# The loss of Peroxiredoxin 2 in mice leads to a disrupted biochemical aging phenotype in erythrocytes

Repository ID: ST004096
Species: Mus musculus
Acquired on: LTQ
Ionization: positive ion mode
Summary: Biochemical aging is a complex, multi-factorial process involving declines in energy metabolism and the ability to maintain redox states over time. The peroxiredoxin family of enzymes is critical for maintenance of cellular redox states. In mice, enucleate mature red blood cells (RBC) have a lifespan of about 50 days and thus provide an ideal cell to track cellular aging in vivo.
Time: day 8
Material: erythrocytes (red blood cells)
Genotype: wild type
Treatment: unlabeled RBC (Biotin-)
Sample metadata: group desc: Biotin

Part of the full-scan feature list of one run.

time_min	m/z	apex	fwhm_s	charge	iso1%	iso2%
6.45	148.1	5.8e4	22	-	-	-
6.45	123.1	5.1e4	20	-	-	-
6.45	210.9	4.4e4	33	-	-	-
6.45	162.1	3.7e4	19	-	-	-
6.45	131.1	3.1e4	34	-	-	-
6.46	409.9	2.8e4	6	-	-	-
6.46	141.2	2.0e4	37	-	-	-
6.46	368.5	1.4e4	5	-	-	-
6.47	311.0	1.2e4	9	-	-	-
6.47	193.9	8.7e4	20	-	-	-
6.47	259.8	5.3e4	16	-	-	-
6.47	132.2	2.1e4	31	-	-	-
6.47	409.3	1.6e4	3	-	-	-
6.47	372.3	1.1e4	6	-	-	-
6.48	323.1	1.8e4	9	-	-	-
6.49	127.2	7.2e4	22	-	-	-
6.49	209.2	5.1e4	18	-	-	-
6.49	143.2	3.7e4	40	-	-	-
6.49	138.2	2.8e4	24	-	-	-
6.49	144.2	2.6e4	16	-	-	-
6.49	126.2	2.6e4	5	-	-	-
6.49	116.2	2.4e4	29	-	-	-
6.49	805.6	2.2e4	4	-	-	-
6.49	311.9	2.0e4	4	-	-	-
6.49	142.2	2.0e4	18	-	-	-
6.50	370.3	1.8e4	25	-	-	-
6.50	264.1	1.1e4	4	-	-	-
6.51	540.2	1.1e4	4	-	-	-
6.52	222.0	3.0e4	26	-	-	-
6.52	117.1	2.2e4	33	-	-	-
6.52	482.8	1.9e4	12	-	-	-
6.54	134.2	2.3e4	26	-	-	-
6.56	113.2	1.7e4	37	-	-	-
6.57	805.0	1.7e4	3	1	69	-
6.61	410.2	1.7e4	3	-	-	-
6.61	409.3	1.1e4	6	-	-	-
6.62	805.6	1.3e4	5	1	39	-
6.63	118.2	1.9e4	32	-	-	-
6.63	408.5	1.2e4	3	-	-	-
6.68	145.1	2.7e4	49	-	-	-
6.68	106.2	1.3e4	27	-	-	-
6.68	337.0	1.1e4	12	-	-	-
6.71	195.2	8.0e4	9	-	-	-
6.71	120.1	1.6e4	30	-	-	-
6.73	122.2	1.2e4	34	-	-	-
6.76	409.7	1.1e4	6	-	-	-
6.97	411.5	2.3e4	17	-	-	-
6.99	336.8	1.3e4	27	-	-	-
6.99	410.4	1.1e4	8	-	-	-
7.04	410.9	1.6e4	3	-	-	-
7.04	805.8	1.3e4	2	-	-	-
7.10	394.4	6.2e4	3	-	-	-
7.13	410.6	1.4e4	4	-	-	-
7.16	336.7	1.7e4	3	-	-	-
7.22	410.2	1.1e4	7	-	-	-
7.26	805.2	1.2e4	9	-	-	-
7.38	336.8	2.0e4	8	-	-	-
7.40	411.6	2.5e4	7	-	-	-
7.40	410.2	1.2e4	4	-	-	-
7.42	804.8	1.2e4	10	-	-	-
